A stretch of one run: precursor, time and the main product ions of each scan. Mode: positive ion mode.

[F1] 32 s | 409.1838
M/Z|I
409.1829|100
407.1887|22
407.0928|1
365.1636|1
351.1743|1
349.1788|3
327.1914|1

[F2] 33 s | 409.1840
M/Z|I
409.1845|100
407.1898|23
350.1836|1
349.2164|1
349.1846|2
254.9709|1
233.0334|1
130.0924|1
125.1310|1

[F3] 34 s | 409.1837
M/Z|I
409.1836|100
407.1891|13
349.1862|1
339.2308|1

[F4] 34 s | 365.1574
M/Z|I
365.1577|100
363.1623|25
362.0456|2
338.2019|1
337.2022|2
322.9116|2
321.1221|2
317.9252|1
306.1590|1
305.1569|2
291.0737|1
249.8589|1
235.1270|1
207.0648|1
192.0702|1
187.1114|1
181.0380|1
175.0973|1
107.0794|1

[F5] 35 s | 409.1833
M/Z|I
409.1833|100
407.1875|22
365.1513|2
349.1810|2

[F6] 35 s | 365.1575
M/Z|I
365.1564|100
363.1631|38
363.0690|2
306.1570|2
305.1546|7
281.1606|2
199.1306|2

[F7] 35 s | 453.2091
M/Z|I
453.2100|100
451.2140|11
451.1178|2
409.1731|1
395.1005|1
394.2114|1
393.2890|1
393.2055|1
391.1659|1
387.4420|1
380.6985|1
364.9039|1
323.1498|1
278.9701|1
278.0495|1
276.1555|1
274.8725|1
246.1272|1
207.0611|1
195.9864|1
192.1151|1
188.0208|1
173.0815|1
154.0518|1
122.9136|1
109.0064|1
101.9648|1
96.0694|1

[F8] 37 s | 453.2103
M/Z|I
453.2108|100
451.2128|13
451.1223|2
450.1651|1
440.2302|1
409.1607|1
401.2894|1
401.0580|1
394.2169|1
393.2967|1
393.2126|3
369.1764|1
359.6953|1
336.1841|1
333.7548|1
332.2257|1
322.0757|1
247.9784|1
236.0900|1
235.1281|1
221.0711|1
220.0679|1
211.0864|1
207.0648|1
203.1394|1
189.0635|1
178.9738|1
137.0601|1

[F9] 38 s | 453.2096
M/Z|I
453.2092|100
451.2147|22
451.1150|1
450.1865|1
409.1801|1
403.2128|1
388.9320|1
373.2321|1
371.1324|1
351.0685|1
339.2200|2
321.1311|1
314.6614|1
311.0314|1
274.9809|1
272.1291|1
257.0406|1
256.1627|1
248.0862|1
229.0469|1
224.0902|1
215.0279|1
198.9331|1
197.1024|1
189.0086|1
181.0321|1
172.1366|1
91.0542|1

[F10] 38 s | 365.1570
M/Z|I
365.1571|100
363.1648|42
363.0731|4
306.1577|2
305.1498|5
247.0693|2
246.0735|2
205.0651|2
205.0147|2
203.0359|2
199.1737|2
190.0461|2
177.1580|3
166.0878|2
159.0337|2
151.0184|2
141.0744|2
120.0812|2

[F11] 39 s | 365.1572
M/Z|I
365.1566|100
363.1618|51
305.1566|6
303.1464|2
256.0358|2
140.0740|2
136.0506|3

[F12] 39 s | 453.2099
M/Z|I
453.2093|100
451.2157|14
451.1273|3
446.6606|1
413.2514|1
410.9206|1
400.8901|1
393.2142|2
393.1295|1
391.1997|1
389.7899|1
339.2192|1
337.8200|1
292.1198|1
253.7908|1
248.1165|1
216.0892|1
211.0877|1
199.0659|1
197.0865|1
173.0799|1
167.0774|1
137.0458|1
120.0783|1
117.0734|1
87.0394|1
79.0526|2
75.0467|2

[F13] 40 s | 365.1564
M/Z|I
365.1555|100
363.1628|54

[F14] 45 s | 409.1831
M/Z|I
409.1832|100
407.1858|26
391.1594|2
389.2409|2
389.1598|2
387.2225|2
369.2105|2
362.1193|4
357.2241|5
350.1848|2
322.2340|2
317.1859|3
305.1636|3
291.9456|2
289.1369|3
287.2709|2
277.0984|2
241.0117|2
230.0439|2
223.1456|3
220.8928|3
192.0747|2
148.8968|2
138.0478|3
116.9201|2
97.0632|3
86.0966|2
84.0838|4

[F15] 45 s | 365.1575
M/Z|I
365.1563|100
363.2434|4
363.1624|56
358.2359|3
306.1640|3
306.0457|4
305.9193|3
305.2119|4
305.1529|7
304.2789|3
291.1299|4
276.0703|4
250.1087|4
236.9543|3
236.0931|3
230.0696|3
229.0296|3
227.1621|3
219.1248|3
212.0984|3
181.0235|3
178.9997|3
171.8579|3
170.0445|3
143.0011|3
132.0688|3
118.9179|3
118.0888|3

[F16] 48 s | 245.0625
M/Z|I
245.0609|100
229.1165|12
228.1678|11
226.1163|9
221.0287|8
210.1481|12
201.1288|15
198.1098|10
187.1073|26
166.0829|9
162.1037|12
132.0983|7
121.0610|7
114.0627|10
97.1002|9
87.0540|11
86.0965|12
82.0648|13
81.0690|10

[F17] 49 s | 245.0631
M/Z|I
245.0645|100
220.9126|7
215.1117|8
212.0827|9
199.1073|8
166.0917|14
145.1003|10
143.0368|12
129.0201|6
128.9846|8
127.0952|13
123.0800|11
121.0592|9
110.9731|10
110.0232|11
109.1000|8
101.0564|5

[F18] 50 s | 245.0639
M/Z|I
245.0638|100
221.0271|13
221.0066|13
219.1421|15
212.0916|13
207.1418|12
206.0677|15
199.1239|10
194.9447|17
184.0735|14
165.0106|15
164.9641|18
157.0809|13
144.9578|15
142.0047|17
116.1053|9
114.0903|17
101.0766|12
100.0742|21
98.0592|17
86.1027|12

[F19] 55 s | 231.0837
M/Z|I
231.0840|100
213.1048|5
208.9536|4
202.2146|7
191.0119|4
188.1142|7
185.1591|9
184.1360|5
175.1200|3
174.0933|6
173.1217|8
166.1207|6
159.9730|4
135.9689|8
131.9875|8
130.9816|7
121.1038|4
118.0836|6
116.0712|7
97.9908|7
86.0963|18
82.0656|5

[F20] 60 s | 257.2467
M/Z|I
255.0952|9
252.9549|13
251.0441|26
239.1477|100
239.0849|6
239.0432|8
235.0378|8
233.0628|15
230.2564|11
228.2113|11
216.9757|13
213.1671|11
207.0701|17
205.0372|13
204.0139|8
202.8886|8
191.0841|10
177.1134|10
174.0388|10
151.1020|10
150.9830|9
150.1394|7
133.0929|16
132.0979|10
126.0740|13
104.0554|14
103.0758|25
100.0259|10

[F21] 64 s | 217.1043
M/Z|I
217.1043|100
195.1364|6
195.0490|3
194.0713|10
193.1318|11
192.9501|4
192.8480|13
173.0821|10
164.9983|9
134.9936|10

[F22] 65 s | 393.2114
M/Z|I
393.2093|100
391.0039|6
362.2704|8
347.1867|23
345.1664|7
341.2581|7
333.1826|8
307.1291|10
286.2795|9
285.1152|8
279.1269|7
274.0098|8
253.0587|7
247.0286|9
239.0240|7
234.0668|7
225.0507|7
225.0081|8
219.1339|9
203.0812|12
189.0341|12
174.9892|7
160.0342|8
149.0220|17
145.0980|7
141.0015|8
136.9754|7
100.0469|6

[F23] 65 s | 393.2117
M/Z|I
389.2620|46
376.8690|25
375.1864|31
371.1881|51
359.0736|27
352.9850|34
347.1852|73
337.2054|51
329.1856|71
327.1616|30
325.1458|77
311.3013|32
306.9293|26
267.8350|34
258.0204|35
244.1233|45
238.1198|35
201.0185|31
187.9720|24
182.0761|32
174.9001|28
168.0396|37
167.0337|33
158.0791|31
157.0519|36
149.0212|100
134.9882|36
109.1061|42

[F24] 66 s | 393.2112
M/Z|I
393.2084|100
387.2072|6
365.1994|10
362.8394|5
359.2481|8
348.1888|11
347.1831|11
345.1900|11
336.1832|6
333.1813|8
329.2019|6
325.1568|8
311.1843|5
305.2308|7
301.0475|10
255.0338|7
235.0037|7
229.1542|6
221.8194|6
220.0536|5
217.1242|6
215.8997|5
214.0180|5
194.0484|5
188.0101|5
149.0266|14
132.0861|5
99.0783|9

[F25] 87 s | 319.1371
M/Z|I
319.1361|100
303.1860|7
300.1563|7
283.9848|9
278.1400|12
276.0421|8
267.8810|9
265.9034|8
261.1224|8
254.0263|8
251.9927|6
250.9325|10
249.0063|5
245.0928|7
230.0316|11
226.0628|12
207.0477|12
204.2388|15
191.0022|9
188.9999|9
173.1309|9
154.9894|9
147.0037|12
132.0988|11
129.0495|8
95.0849|10
85.1021|9

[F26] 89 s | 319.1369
M/Z|I
319.1376|100
317.1906|15
316.9930|8
301.0446|11
273.9832|12
273.1370|17
272.8473|9
256.2259|10
255.0000|10
253.1422|12
243.1232|10
212.0000|11
211.1969|10
201.1254|12
187.0715|8
173.1252|24
171.1331|8
166.9759|8
159.1824|14
155.0728|12
151.0173|16
137.0212|10
136.0629|9
122.0883|11
121.0247|10
95.0886|11
89.0610|12
79.0531|9

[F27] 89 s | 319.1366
M/Z|I
319.1382|100
317.2090|6
317.1460|12
287.7118|11
283.9052|15
281.2284|18
277.0874|6
261.0645|10
237.1029|12
230.8891|8
212.9743|14
208.0686|12
197.1236|16
185.0516|10
173.1284|16
171.0812|14
169.9571|16
167.0706|12
159.0758|11
145.1001|10
136.0618|12
133.9651|12
128.1087|15
95.0858|8

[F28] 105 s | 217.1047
M/Z|I
217.1058|100
186.1144|8
143.8435|11
133.9256|5
129.9769|8
110.0655|11

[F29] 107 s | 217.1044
M/Z|I
217.1049|100
193.0988|28
181.2192|5
181.1597|29
174.9397|7
173.8164|8
173.1174|9
170.9864|13
151.0179|10
131.9762|14

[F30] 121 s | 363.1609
M/Z|I
363.1635|100
359.2450|6
338.8981|6
338.2160|11
335.1710|6
335.0468|5
333.2465|8
323.1350|6
306.1377|5
268.8817|6
264.0859|6
246.8781|7
235.0633|6
228.2057|7
227.1250|7
225.1803|5
221.0591|9
216.1197|8
204.9841|5
204.8216|7
199.0078|6
197.0108|8
187.0762|8
186.9012|8
173.0276|6
161.1344|5
133.0641|9
100.1035|7

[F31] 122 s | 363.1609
M/Z|I
363.1646|100
361.1423|23
359.8976|11
343.2340|9
343.2063|13
333.2403|8
321.2133|18
312.9793|8
308.0952|12
306.1655|12
305.1537|21
305.0863|10
276.0118|10
263.0118|21
262.8657|8
255.2283|12
251.0632|10
223.0668|11
220.0773|19
217.1171|13
212.0499|12
191.0276|12
171.1267|11
167.0773|11
149.0265|18
130.9980|13
90.9760|13
84.0806|32

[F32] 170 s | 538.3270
M/Z|I
283.1762|5
221.1391|10
199.1239|7
177.1111|43
175.0966|5
168.1070|5
164.1042|5
155.0990|17
146.0940|12
144.0770|7
133.0852|95
131.0707|7
124.0810|15
102.0664|16
89.0589|100
87.0419|12
80.0538|11

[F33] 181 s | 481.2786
M/Z|I
481.2716|100
478.2992|11
464.2755|14
463.2668|47
445.2561|16
435.2757|8
427.2446|24
422.2706|7
421.2531|7
409.2369|21
380.3305|20
359.1564|8
315.2357|7
271.1653|7
201.1303|7
177.1109|10
173.1317|7
169.1038|7
166.0894|9
155.1036|7
133.0852|39
131.0835|10
124.0794|10
119.0848|8
102.0669|17
99.0430|21
89.0587|57
80.0534|10

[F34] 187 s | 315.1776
M/Z|I
315.1774|100
313.1864|3
313.1528|3
295.1656|3
289.1521|3
289.1325|3
277.1599|3
271.0746|3
258.1485|3
257.2330|3
255.1138|3
229.1340|15
213.2024|4
212.2034|17
211.1453|3
211.0893|4
201.1308|3
199.1560|3
186.1269|3
184.0978|3
177.0919|5
154.0876|3
148.0798|4
147.1151|3
143.0936|3
137.0495|3
107.0856|3
107.0501|4

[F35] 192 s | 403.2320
M/Z|I
403.2319|100
401.2599|8
401.2230|11
385.2361|4
385.0963|6
367.2306|6
359.0822|4
339.2303|6
333.1270|4
310.1514|5
297.1856|6
243.1388|8
240.2036|6
219.1523|4
204.1733|5
195.1114|4
193.1003|8
193.0492|12
163.1106|6
152.0702|5
149.0283|8
147.1188|9
137.0972|6
137.0607|4
127.0755|5
89.0581|4
85.0633|5
79.0561|4

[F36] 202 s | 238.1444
M/Z|I
238.1449|100
178.1229|71
148.0756|12
136.1133|12
122.0905|3
109.1017|4
109.0636|4

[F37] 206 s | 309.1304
M/Z|I
309.1331|100
307.2375|9
307.1864|14
307.1512|7
307.1060|6
289.2181|4
267.1177|6
251.1641|3
250.1528|4
249.1469|18
249.1062|11
247.1263|4
233.1492|4
231.1403|3
213.0545|8
185.1222|6
171.0701|6
159.9673|4
153.0020|4
143.1076|6
136.0789|7
125.0926|7
110.1061|6
109.0586|7
107.0839|16
103.0358|4
95.0569|6
81.0295|7

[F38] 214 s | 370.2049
M/Z|I
370.2068|100
352.1922|24
331.1054|16
324.1990|25
311.1783|43
310.1774|19
309.1681|42
264.1824|15
257.1240|15
192.0333|17
183.0606|17
173.1240|21
171.1171|15
165.0916|16
149.1329|15
147.0661|18
134.0704|16
133.0828|30
132.0078|44
131.0147|22
129.0543|17
119.0794|24
116.0694|16
115.0554|16
109.1067|18
97.0651|17
88.0394|22
79.0539|15

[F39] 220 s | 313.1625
M/Z|I
313.1628|100
311.1904|6
307.1878|2
294.2130|1
293.1805|4
273.1861|2
256.1321|3
256.0964|1
255.1222|7
238.1147|8
237.1099|30
232.9630|2
209.1166|22
204.0888|2
203.0365|1
193.1134|1
191.1078|8
182.1631|2
164.0318|4
158.0735|1
153.0531|10
145.1055|2
136.0744|2
135.1105|2
131.0877|1
95.0872|3
95.0478|2
81.0706|2

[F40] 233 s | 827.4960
M/Z|I
827.4982|100
825.4865|1
824.5488|2
823.5403|5
807.5261|1
806.5164|2
683.3906|1
323.2541|1
303.2143|1
221.1385|1
178.1158|1
173.1377|1
172.1410|4
171.1367|8
133.0842|2
89.0576|1

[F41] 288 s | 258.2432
M/Z|I
258.2434|100
240.2334|15
231.2520|6
230.2481|46
212.2404|2

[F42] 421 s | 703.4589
M/Z|I
703.4596|100
701.5579|1
701.4812|26
700.5536|3
700.4694|5
699.4655|3
683.5290|2
657.4503|1
401.3395|1
341.3195|4
311.2943|3
285.2654|2
284.2666|4
283.2630|4
227.2000|3
177.1093|2
133.0842|2
109.1009|1
95.0847|1
89.0583|3

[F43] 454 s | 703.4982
M/Z|I
703.4973|100
701.4773|22
700.4724|1
629.4221|2
419.2166|1
391.1624|1
312.2976|4
311.2964|3
227.1997|2

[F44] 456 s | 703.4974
M/Z|I
703.4966|100
701.4458|37
629.4243|3
312.2966|3
311.2967|3
255.2357|2

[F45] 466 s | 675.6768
M/Z|I
673.4866|100
339.3442|20
338.3419|87
322.3240|4
321.3151|12
311.2964|4
303.3042|4
227.2004|6
97.1009|5
83.0849|5

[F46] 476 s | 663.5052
M/Z|I
255.2329|11
228.2044|14
227.2006|100
200.1730|11
199.1693|99
171.1378|11

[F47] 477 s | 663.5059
M/Z|I
256.2354|16
255.2324|98
228.2040|14
227.2008|95
200.1730|10
199.1694|100
172.1413|10
171.1380|99

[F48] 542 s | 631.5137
M/Z|I
283.2621|11
256.2354|14
255.2314|100
228.2034|13
227.2002|98
199.1691|10

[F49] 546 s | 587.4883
M/Z|I
256.2352|18
255.2320|100
228.2051|12
227.2006|94
199.1688|5

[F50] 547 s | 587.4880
M/Z|I
567.5134|7
566.5116|20
530.3699|8
525.5007|11
524.5051|29
506.4947|6
474.3142|5
362.1913|5
311.2961|8
284.2672|6
283.2642|25
256.2354|20
255.2308|92
252.2716|9
228.2050|12
227.2004|100
199.1694|15

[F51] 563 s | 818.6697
M/Z|I
818.6733|100
816.6128|8
815.6101|48
814.6110|92
813.6077|4
311.2935|18
310.2818|11
309.2777|39
227.1999|37

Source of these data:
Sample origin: Homo sapiens
Acquired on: maXis
Run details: method: maXis QTOF LC-MS
Project: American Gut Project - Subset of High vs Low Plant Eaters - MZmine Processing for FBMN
